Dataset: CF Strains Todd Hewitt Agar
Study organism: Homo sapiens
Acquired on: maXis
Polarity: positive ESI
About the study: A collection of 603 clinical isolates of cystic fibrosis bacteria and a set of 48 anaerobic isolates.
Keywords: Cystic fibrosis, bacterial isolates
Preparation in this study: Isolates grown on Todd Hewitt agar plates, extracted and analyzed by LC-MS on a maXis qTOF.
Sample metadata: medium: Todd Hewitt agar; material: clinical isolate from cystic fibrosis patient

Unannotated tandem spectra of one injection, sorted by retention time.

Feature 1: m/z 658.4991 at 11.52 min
++++ over 60%	658.4996
+++ 25 to 60%	546.3747
++ 5 to 25%	158.9620, 216.9235, 225.0790, 226.9494, 269.9958, 284.9084, 322.1605, 326.0974, 389.2575, 434.2471, 435.2561, 521.0986, 547.3801, 655.5452, 656.4800, 656.5906

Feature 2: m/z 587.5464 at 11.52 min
++++ over 60%	587.5469
++ 5 to 25%	158.9660, 173.0843, 175.0330, 176.0628, 184.8804, 216.9222, 217.0955, 226.9529, 246.9488, 295.2071, 308.2940, 311.0787, 370.8543, 453.0579, 531.3774, 568.5889, 585.5267

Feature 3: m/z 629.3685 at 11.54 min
++++ over 60%	629.3702
++ 5 to 25%	90.9739, 132.9888, 154.9959, 158.9658, 162.0501, 206.9818, 226.9473, 229.9993, 241.0024, 259.0933, 268.8112, 295.9244, 444.3114, 497.1426, 579.8444, 598.3134, 613.4674

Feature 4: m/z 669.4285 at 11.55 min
++++ over 60%	629.3689
+++ 25 to 60%	226.9517, 630.3762
++ 5 to 25%	176.0634, 189.1427, 200.1157, 206.1418, 216.9283, 226.9884, 258.1661, 287.1774, 361.0313, 362.9229, 433.0035, 462.8800, 538.5262, 628.2977, 631.3831

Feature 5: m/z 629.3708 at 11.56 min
++++ over 60%	629.3720
++ 5 to 25%	130.1644, 158.9635, 162.0472, 184.8904, 219.1358, 226.9499, 261.1678, 265.1899, 283.2663, 311.0328, 311.2081, 350.2090, 398.2350, 439.1935, 559.3779, 559.4108, 561.5239

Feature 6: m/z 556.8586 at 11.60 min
++++ over 60%	158.9653
+++ 25 to 60%	51.9950, 90.9778, 91.9817, 95.9647, 134.0233, 147.0014, 176.0390, 184.8907, 194.0268, 216.9206, 217.9164, 226.9525, 238.9639, 344.3154, 352.9787, 387.3809, 524.3162

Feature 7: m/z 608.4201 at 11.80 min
++++ over 60%	608.4227
++ 5 to 25%	605.3758
+ up to 5%	73.9334, 100.0863, 158.9693, 176.0686, 200.9451, 200.9725, 227.1274, 282.1312, 327.3526, 455.4704, 466.2588, 526.9573, 551.3181, 581.0974, 583.0206, 606.3421

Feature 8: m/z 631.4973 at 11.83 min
++++ over 60%	530.3710
+++ 25 to 60%	158.9688, 226.9504, 474.3172, 475.3154, 531.3829, 586.4450, 629.4216
++ 5 to 25%	175.9635, 254.9042, 298.9846, 339.9124, 427.3248, 586.5315, 587.4335, 622.4506, 629.0893, 631.4908

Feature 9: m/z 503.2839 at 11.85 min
++++ over 60%	503.2812
+++ 25 to 60%	457.2727
++ 5 to 25%	80.9485, 113.0842, 135.0040, 155.0688, 184.8905, 216.9299, 220.9774, 226.9721, 252.8759, 298.0334, 323.9489, 399.2327, 413.2734, 446.3283, 457.8674, 501.3704

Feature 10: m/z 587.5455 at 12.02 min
++++ over 60%	587.5486
+++ 25 to 60%	585.5334
++ 5 to 25%	90.9740, 120.0038, 158.9612, 158.9862, 161.0180, 176.0617, 221.0411, 226.9493, 260.2275, 260.9785, 317.9319, 362.1858, 385.2632, 429.2850, 459.3333, 474.3074

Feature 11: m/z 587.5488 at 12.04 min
++++ over 60%	587.5446
++ 5 to 25%	134.0213, 134.9989, 158.9635, 162.0644, 204.0643, 217.9697, 226.9516, 282.2810, 286.1014, 419.2582, 447.2006, 452.3060, 474.0166, 474.3156, 527.5361, 585.5339, 585.8696

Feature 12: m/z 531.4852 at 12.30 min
++++ over 60%	531.4859
+++ 25 to 60%	226.9526
++ 5 to 25%	90.9770, 130.0331, 158.9631, 176.0703, 190.9271, 198.9733, 209.0035, 218.1102, 242.0379, 258.8188, 302.8560, 343.1255, 368.8743, 403.2459, 467.2281, 487.3235

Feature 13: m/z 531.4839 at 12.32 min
++++ over 60%	531.4852
+++ 25 to 60%	158.9656
++ 5 to 25%	90.9769, 99.0389, 101.0591, 132.9832, 176.0949, 200.9526, 226.9485, 247.1463, 283.3376, 299.1901, 302.1511, 329.2373, 334.0219, 362.9239, 463.2498, 529.4193

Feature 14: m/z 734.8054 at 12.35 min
++++ over 60%	226.9512
+++ 25 to 60%	76.9254, 158.9639, 184.8841, 204.0593, 312.0267, 350.9073, 362.9275, 423.2337, 440.9701, 463.9146, 465.3586, 496.3087, 497.0929, 499.3825, 551.2957, 680.9129, 732.6333

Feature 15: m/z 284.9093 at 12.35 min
++++ over 60%	146.0599, 174.0508, 175.0609, 186.0570, 188.0691
+++ 25 to 60%	80.9485, 90.9764, 160.0794, 160.1171, 176.0954, 187.0827, 189.0756, 198.1058, 200.0679, 200.1002, 201.0813, 243.2839, 268.2982

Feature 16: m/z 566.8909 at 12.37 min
++++ over 60%	226.9508
+++ 25 to 60%	158.9633
++ 5 to 25%	49.8969, 86.0986, 91.0524, 156.9485, 162.9952, 169.0062, 173.0540, 230.0434, 254.2195, 282.2802, 298.9712, 342.8439, 440.8354, 529.4487, 564.3485, 565.3218

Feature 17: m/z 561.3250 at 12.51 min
++++ over 60%	559.5165, 561.3211
+++ 25 to 60%	172.0401, 559.3798
++ 5 to 25%	90.9695, 120.9817, 154.9989, 162.0466, 190.9905, 218.9188, 226.9524, 286.9932, 298.0254, 327.3413, 341.0631, 401.2091, 515.3176, 558.8436

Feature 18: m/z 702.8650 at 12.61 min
++++ over 60%	226.9501
+++ 25 to 60%	158.9611
++ 5 to 25%	80.9448, 115.1160, 135.0014, 176.0661, 177.0090, 248.8841, 263.1582, 293.8674, 298.0273, 346.9075, 356.0269, 366.9002, 468.1967, 645.3514, 645.4933, 699.4435

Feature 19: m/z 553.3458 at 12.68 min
++++ over 60%	550.6239
+++ 25 to 60%	352.8960, 553.3467
++ 5 to 25%	73.0285, 87.0491, 157.9832, 158.9658, 163.0835, 197.2278, 202.7688, 216.9193, 226.9488, 227.0494, 271.2755, 315.2908, 407.0241, 416.8511, 551.6332

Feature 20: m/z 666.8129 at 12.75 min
++++ over 60%	226.9520
+++ 25 to 60%	158.9625
++ 5 to 25%	90.9779, 130.9577, 200.9500, 206.9000, 227.9551, 251.1883, 260.0107, 313.1555, 362.9213, 362.9509, 495.2810, 528.9950, 534.9368, 601.9692, 647.4496, 663.4250

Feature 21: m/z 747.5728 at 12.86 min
++++ over 60%	747.5707
+++ 25 to 60%	745.5423
++ 5 to 25%	90.9759, 182.9635, 204.9792, 347.1765, 537.3942, 611.5052, 635.4568, 635.9254, 649.8823, 681.0180, 690.9783, 715.5545, 724.5642, 734.9339, 744.3619, 744.5043

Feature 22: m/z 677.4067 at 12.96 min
++++ over 60%	677.4055
++ 5 to 25%	151.0715, 166.9186, 320.8636, 350.2062, 439.2050, 460.6815, 466.3437, 473.2506, 482.5384, 538.4135, 551.3257, 552.3163, 603.6174, 607.3831, 626.9799, 663.4503, 675.4359

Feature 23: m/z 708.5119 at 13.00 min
++++ over 60%	551.3274, 607.3931, 663.4586, 664.4531
+++ 25 to 60%	495.2650, 552.3320
++ 5 to 25%	242.2738, 261.0504, 318.7066, 322.1691, 439.2064, 461.9722, 494.6753, 496.2744, 549.4965, 608.3969, 609.3961, 705.5423

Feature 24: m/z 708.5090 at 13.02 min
++++ over 60%	551.3262, 607.3853, 663.4515
+++ 25 to 60%	495.2625, 552.3278, 608.3920, 664.4521
++ 5 to 25%	226.9485, 439.2028, 440.2034, 496.2652, 497.2707, 549.4927, 553.3396, 608.4737, 609.3983, 665.4636, 706.5283

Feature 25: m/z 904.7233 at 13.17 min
++++ over 60%	242.2836
+++ 25 to 60%	430.9092, 663.4469
++ 5 to 25%	226.9489, 241.1784, 242.1054, 243.1133, 243.2870, 244.1714, 294.9324, 326.0598, 362.9253, 498.8399, 570.8563, 607.3906, 664.4519, 685.4150, 904.7190

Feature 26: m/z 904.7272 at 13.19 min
++++ over 60%	242.2837
++ 5 to 25%	76.9442, 226.9529, 227.9551, 241.1385, 241.1769, 243.2866, 244.1725, 362.9247, 430.9169, 498.9030, 551.3300, 566.8853, 607.3925, 609.3787, 663.4510, 663.5094, 664.4521

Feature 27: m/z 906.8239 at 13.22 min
++++ over 60%	226.9498, 362.9217, 430.9131
+++ 25 to 60%	158.9616, 242.2852, 498.8971, 566.8877
++ 5 to 25%	191.0562, 243.9405, 247.1727, 344.9505, 352.2027, 431.9134, 488.8588, 607.3986, 634.8725, 663.4451, 761.4800

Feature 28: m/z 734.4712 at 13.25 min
++++ over 60%	734.4672
+++ 25 to 60%	226.9477, 695.4567
++ 5 to 25%	158.9640, 404.9070, 430.9139, 441.2380, 458.2779, 462.8760, 498.9068, 515.7808, 530.9473, 581.8197, 583.8786, 597.4871, 600.7925, 629.2264, 731.4814

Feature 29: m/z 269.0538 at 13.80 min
++++ over 60%	131.0008
+++ 25 to 60%	98.9752, 112.9905, 149.0112
++ 5 to 25%	49.9318, 82.9807, 84.9602, 98.9993, 126.1277, 132.9602, 135.0127, 136.9349, 144.9818, 167.0226, 170.0071, 177.0043, 230.8934, 250.8256
